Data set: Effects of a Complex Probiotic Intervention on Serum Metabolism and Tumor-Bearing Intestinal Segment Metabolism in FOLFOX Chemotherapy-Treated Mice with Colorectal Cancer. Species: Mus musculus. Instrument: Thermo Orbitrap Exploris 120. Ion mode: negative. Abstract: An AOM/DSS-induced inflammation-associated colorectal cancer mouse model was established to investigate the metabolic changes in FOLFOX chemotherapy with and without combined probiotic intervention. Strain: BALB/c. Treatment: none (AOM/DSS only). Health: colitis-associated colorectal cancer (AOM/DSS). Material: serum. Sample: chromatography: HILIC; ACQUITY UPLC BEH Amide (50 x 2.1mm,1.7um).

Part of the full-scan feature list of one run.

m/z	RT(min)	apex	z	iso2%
788.547	0.67	5.0e5	-	-
363.072	0.67	4.5e5	-	-
83.013	0.67	4.4e5	-	-
214.057	0.67	4.3e5	-	-
862.573	0.67	4.3e5	1	-
635.377	0.67	4.2e5	-	-
404.191	0.67	3.9e5	-	-
431.263	0.67	3.7e5	-	-
125.060	0.67	3.4e5	-	-
461.237	0.67	3.0e5	-	-
831.500	0.67	2.8e5	-	-
215.001	0.67	2.3e5	-	-
461.310	0.68	1.8e6	1	-
75.008	0.68	1.5e6	-	-
984.623	0.68	1.3e6	1	50
555.271	0.68	1.3e6	-	-
119.976	0.68	1.1e6	-	-
281.050	0.68	9.8e5	-	-
223.045	0.68	9.7e5	-	-
195.050	0.68	9.6e5	-	-
567.315	0.68	7.6e5	1	-
159.029	0.68	7.3e5	-	-
942.579	0.68	7.0e5	-	-
337.149	0.68	6.7e5	-	-
311.167	0.68	4.4e5	-	-
335.133	0.68	4.1e5	-	-
309.081	0.68	3.9e5	-	-
964.635	0.68	3.8e5	-	-
140.986	0.68	3.2e5	-	-
250.144	0.68	3.1e5	-	-
423.164	0.68	2.8e5	-	-
97.040	0.68	2.3e5	-	-
1009.628	0.68	2.2e5	-	-
228.027	0.69	1.5e6	-	-
263.043	0.69	1.4e6	-	-
116.928	0.69	1.4e6	-	-
290.062	0.69	1.1e6	-	-
914.548	0.69	1.0e6	1	-
962.630	0.69	9.9e5	-	-
531.271	0.69	8.3e5	1	-
369.299	0.69	7.6e5	-	-
900.590	0.69	7.4e5	1	-
871.687	0.69	7.0e5	1	-
448.217	0.69	5.4e5	-	-
296.061	0.69	4.7e5	-	-
230.024	0.69	4.4e5	-	-
331.077	0.69	4.4e5	-	-
1012.656	0.69	3.6e5	-	-
268.154	0.69	3.5e5	-	-
147.946	0.69	3.4e5	-	-
857.514	0.69	3.2e5	-	-
435.221	0.69	2.6e5	-	-
958.596	0.69	2.6e5	-	-
474.305	0.69	1.8e5	-	-
270.170	0.70	1.2e6	-	-
926.609	0.70	6.3e5	1	-
403.159	0.70	5.4e5	-	-
172.957	0.70	5.3e5	-	-
425.180	0.70	3.6e5	-	-
902.543	0.70	3.5e5	-	-
76.970	0.70	2.6e5	-	-
337.235	0.70	2.4e5	-	-
103.956	0.70	2.1e5	-	-
117.928	0.70	1.9e5	-	-
225.112	0.71	1.6e6	1	-
255.159	0.71	9.6e5	-	-
191.072	0.71	7.1e5	-	-
277.072	0.71	7.0e5	-	-
245.117	0.71	5.3e5	-	-
247.133	0.71	5.2e5	-	-
375.252	0.71	5.0e5	-	-
151.060	0.71	4.8e5	-	-
553.299	0.71	4.8e5	-	-
172.990	0.71	2.7e5	-	-
473.268	0.71	2.3e5	-	-
111.008	0.71	1.8e5	-	-
471.222	0.71	1.4e5	-	-
309.117	0.72	5.0e5	-	-
190.035	0.72	4.9e5	-	-
893.610	0.72	4.0e5	1	-
511.302	0.72	3.2e5	-	-
250.967	0.72	3.2e5	-	-
191.001	0.72	3.0e5	-	-
420.222	0.72	2.1e5	-	-
217.061	0.72	1.9e5	-	-
232.924	0.72	1.9e5	-	-
130.058	0.72	1.8e5	-	-
237.006	0.72	1.7e5	-	-
249.149	0.72	1.7e5	-	-
199.169	0.72	1.4e5	-	-
929.588	0.72	1.3e5	-	-
91.055	0.74	1.1e6	-	-
135.044	0.74	7.4e5	-	-
102.019	0.74	3.8e5	-	-
753.454	0.74	2.9e5	-	-
87.004	0.74	2.9e5	-	-
256.049	0.74	1.9e5	-	-
241.216	0.74	1.8e5	-	-
783.516	0.74	1.6e5	-	-
363.251	0.74	1.3e5	-	-
